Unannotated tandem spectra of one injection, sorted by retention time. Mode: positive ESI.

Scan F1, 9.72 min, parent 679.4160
184.074 44
313.203 2
341.305 3
348.199 2
371.259 3
465.747 2
643.568 2
669.301 2
677.416 5
679.420 100

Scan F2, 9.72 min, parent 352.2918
131.090 16
184.074 100
185.078 13
239.226 9
264.268 55
265.268 27
308.168 9
343.284 17
343.784 12
350.260 8

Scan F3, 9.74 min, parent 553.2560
117.961 8
242.963 7
371.258 8
419.190 6
526.987 7
528.511 8
537.500 12
537.991 15
539.497 8
553.255 100

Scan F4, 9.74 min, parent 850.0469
385.276 15
431.947 7
543.973 8
553.259 7
563.971 6
675.982 8
693.997 8
808.001 100
809.004 15
850.050 22

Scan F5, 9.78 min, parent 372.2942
202.905 8
205.125 8
234.991 7
268.304 16
270.305 6
280.299 9
283.245 7
323.843 6
326.276 8
372.292 100

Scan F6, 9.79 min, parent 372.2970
89.002 76
89.060 73
118.918 78
149.058 71
253.151 80
268.292 93
268.312 88
326.292 100
329.197 71
370.373 85

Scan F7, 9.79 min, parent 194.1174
87.031 16
135.043 21
154.966 8
176.934 9
190.994 13
194.120 100

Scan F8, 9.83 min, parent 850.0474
248.925 7
250.853 6
385.271 16
386.279 6
411.939 7
583.960 8
675.977 18
807.996 100
808.987 18
850.045 57

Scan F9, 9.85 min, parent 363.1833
131.001 32
142.981 31
142.998 27
147.001 28
167.041 27
174.994 52
176.990 45
188.989 36
267.096 30
361.183 100

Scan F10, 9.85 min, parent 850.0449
184.076 7
305.989 6
385.274 14
675.984 9
693.990 6
807.885 8
808.000 100
808.928 6
809.005 15
850.051 38

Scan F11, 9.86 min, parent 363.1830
168.996 29
169.021 31
174.984 43
189.012 37
207.070 21
213.045 23
229.035 30
267.096 49
361.173 53
363.186 100

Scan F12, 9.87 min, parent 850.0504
239.177 6
282.272 7
385.267 9
412.125 6
583.969 8
648.650 6
675.983 7
808.001 100
808.993 15
850.043 55

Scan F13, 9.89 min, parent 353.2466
85.103 13
184.076 100
185.073 13
264.268 59
322.276 11
331.302 20
343.285 45
343.786 40
344.288 16
353.248 27

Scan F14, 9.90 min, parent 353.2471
123.116 8
125.002 9
184.074 100
225.102 8
264.268 77
265.273 9
331.304 14
343.288 27
351.231 13
353.247 27

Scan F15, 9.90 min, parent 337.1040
127.011 10
158.017 12
162.895 15
234.898 11
296.908 18
319.294 16
332.813 11
332.856 13
335.256 15
337.101 100

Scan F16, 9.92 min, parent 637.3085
115.963 13
163.021 11
260.993 12
337.023 29
393.086 32
525.204 12
526.212 17
581.254 55
582.256 22
637.306 100

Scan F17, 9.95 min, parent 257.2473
83.087 13
85.103 10
135.115 8
233.925 7
234.900 6
239.236 7
248.905 6
251.910 10
252.937 7
257.251 100

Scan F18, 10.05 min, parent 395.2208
174.994 39
176.988 25
177.005 21
189.008 19
331.178 22
349.190 42
367.199 70
369.193 21
372.204 61
393.297 100

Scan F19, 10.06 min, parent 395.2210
143.001 22
174.994 28
177.004 19
189.006 44
331.180 24
349.191 54
351.180 18
367.200 66
372.208 72
393.299 100

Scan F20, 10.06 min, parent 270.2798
218.120 7
233.951 9
270.281 100

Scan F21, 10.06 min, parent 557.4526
211.063 6
271.139 5
301.169 7
301.211 100
302.214 29
451.390 7
519.264 8
551.694 6
554.265 5
555.104 5

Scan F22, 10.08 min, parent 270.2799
88.039 8
99.046 11
186.951 6
214.986 7
220.869 7
230.137 6
241.192 7
263.989 5
270.282 100

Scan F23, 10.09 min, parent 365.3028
145.100 11
149.020 26
167.000 10
184.075 11
265.270 11
285.304 11
329.208 11
357.297 15
363.285 11
365.302 100

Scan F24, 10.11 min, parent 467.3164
183.042 36
320.843 10
339.284 9
341.308 100
342.304 25
387.243 7
444.815 11
449.305 55
450.324 10
451.305 10

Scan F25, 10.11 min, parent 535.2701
356.289 14
389.230 9
393.216 9
405.201 8
420.228 9
435.246 14
447.220 10
506.237 7
507.280 10
535.267 100

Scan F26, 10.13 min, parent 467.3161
127.015 16
183.039 49
198.955 16
220.996 14
245.014 15
255.112 13
341.306 100
342.313 55
449.314 16
450.307 15

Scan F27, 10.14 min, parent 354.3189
184.044 13
184.072 100
256.267 10
264.267 63
313.301 19
331.300 39
343.290 34
343.786 28
345.889 9
354.318 27

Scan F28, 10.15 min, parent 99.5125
78.998 25
87.007 24
88.002 29
90.932 18
96.011 45
97.010 100

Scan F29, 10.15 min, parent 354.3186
86.095 8
184.073 100
185.075 19
264.272 39
294.316 9
331.299 10
332.309 9
343.284 26
343.787 12
354.318 19

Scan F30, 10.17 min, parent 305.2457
135.080 8
176.973 4
199.168 5
224.911 7
235.149 5
241.091 4
256.862 5
274.981 7
280.922 7
305.249 100

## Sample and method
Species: Mus musculus
MS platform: maXis
Study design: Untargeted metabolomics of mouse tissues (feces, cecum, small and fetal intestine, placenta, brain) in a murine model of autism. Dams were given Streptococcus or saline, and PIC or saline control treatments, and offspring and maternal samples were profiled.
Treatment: saline control
Material: small intestine
Dataset: CalTech murine model autism study
